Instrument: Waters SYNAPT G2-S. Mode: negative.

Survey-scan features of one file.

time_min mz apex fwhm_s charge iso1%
16.09 729.411 3.1e3 17 1 55
16.09 755.418 1.6e3 23 1 45
16.09 764.435 6.8e2 12 - -
16.09 781.426 6.5e2 20 - -
16.09 954.307 5.2e2 122 - -
16.09 808.332 4.8e2 49 - -
16.14 1027.466 5.4e2 15 - -
16.14 283.088 5.1e2 359 - -
16.19 766.450 9.5e2 15 1 73
16.19 717.416 6.0e2 12 - -
16.24 154.917 2.0e3 218 - -
16.24 778.447 1.4e3 12 1 52
16.24 810.461 1.1e3 12 - -
16.24 743.421 1.0e3 15 1 59
16.29 1031.452 2.0e3 9 - -
16.29 204.896 1.6e3 203 - -
16.29 938.497 8.0e2 20 - -
16.29 920.493 5.3e2 29 - -
16.29 964.504 4.4e2 32 1 71
16.29 833.354 4.2e2 142 - -
16.34 294.073 2.2e3 364 - -
16.34 780.461 1.8e3 14 - -
16.34 731.425 1.6e3 14 - -
16.34 400.978 5.0e2 235 - -
16.40 757.433 2.2e3 14 1 59
16.40 824.471 1.6e3 11 - -
16.40 783.439 1.4e3 14 - -
16.40 310.062 8.7e2 315 - -
16.40 220.067 6.7e2 194 - -
16.40 227.046 4.6e2 323 - -
16.40 836.315 4.2e2 154 - -
16.52 271.129 1.2e3 280 - -
16.52 337.115 5.1e2 227 - -
16.52 270.110 4.8e2 373 - -
16.52 1055.486 4.5e2 17 - -
16.52 343.087 4.2e2 286 - -
16.52 348.827 4.2e2 142 - -
16.57 236.019 2.7e3 222 - -
16.57 806.467 1.2e3 17 - -
16.57 966.516 1.0e3 9 - -
16.57 327.063 7.8e2 245 - -
16.57 187.030 5.2e2 382 - -
16.57 250.055 4.2e2 239 - -
16.63 293.071 1.2e4 364 - -
16.63 100.896 3.0e3 373 - -
16.63 127.989 7.5e2 318 - -
16.63 152.922 7.5e2 215 - -
16.63 948.514 6.2e2 29 1 78
16.63 249.060 6.2e2 364 - -
16.63 992.525 5.5e2 15 1 85
16.68 309.059 4.0e3 358 - -
16.68 221.074 1.5e3 229 - -
16.68 200.890 1.2e3 194 - -
16.68 808.482 1.1e3 12 - -
16.68 785.453 7.0e2 12 - -
16.68 274.881 6.7e2 119 - -
16.68 285.140 4.2e2 280 - -
16.73 715.212 9.3e2 293 - -
16.73 962.525 6.4e2 29 1 52
16.73 936.520 6.3e2 12 - -
16.73 156.924 5.0e2 213 - -
16.73 277.080 4.3e2 226 - -
16.78 877.344 1.9e3 113 1 68
16.78 904.504 5.6e2 21 - -
16.78 313.125 4.8e2 356 - -
16.83 158.918 7.1e3 232 - -
16.83 277.044 7.6e2 210 - -
16.83 950.529 7.5e2 23 - -
16.83 211.021 7.5e2 148 - -
16.83 428.996 6.2e2 162 - -
16.83 293.034 4.3e2 145 - -
16.88 294.843 3.8e3 197 - -
16.88 309.033 1.3e3 277 - -
16.88 976.535 7.9e2 23 1 73
16.88 315.067 6.0e2 221 - -
16.88 250.870 5.8e2 206 - -
16.88 201.957 5.4e2 261 - -
16.88 658.160 5.0e2 174 - -
16.88 193.090 4.5e2 200 - -
16.88 995.539 4.3e2 32 - -
16.96 236.822 1.2e3 192 - -
16.96 195.953 1.2e3 187 - -
16.96 127.989 7.5e2 318 - -
17.01 920.378 1.3e3 95 1 59
17.01 297.135 9.2e2 359 - -
17.01 393.028 7.7e2 197 - -
17.01 990.549 5.0e2 24 1 64
17.06 932.524 9.9e2 12 1 85
17.06 291.055 7.1e2 213 - -
17.06 239.042 4.6e2 369 - -
17.11 978.546 7.2e2 20 - -
17.11 311.073 5.4e2 44 - -
17.16 295.844 7.2e2 191 - -
17.16 1004.558 6.7e2 32 - -
17.16 229.006 5.8e2 286 - -
17.21 281.073 5.7e2 282 - -
17.26 919.376 1.7e3 101 - -
17.26 987.432 8.1e2 108 1 80
17.31 960.547 7.2e2 23 - -
17.31 351.092 5.3e2 370 - -
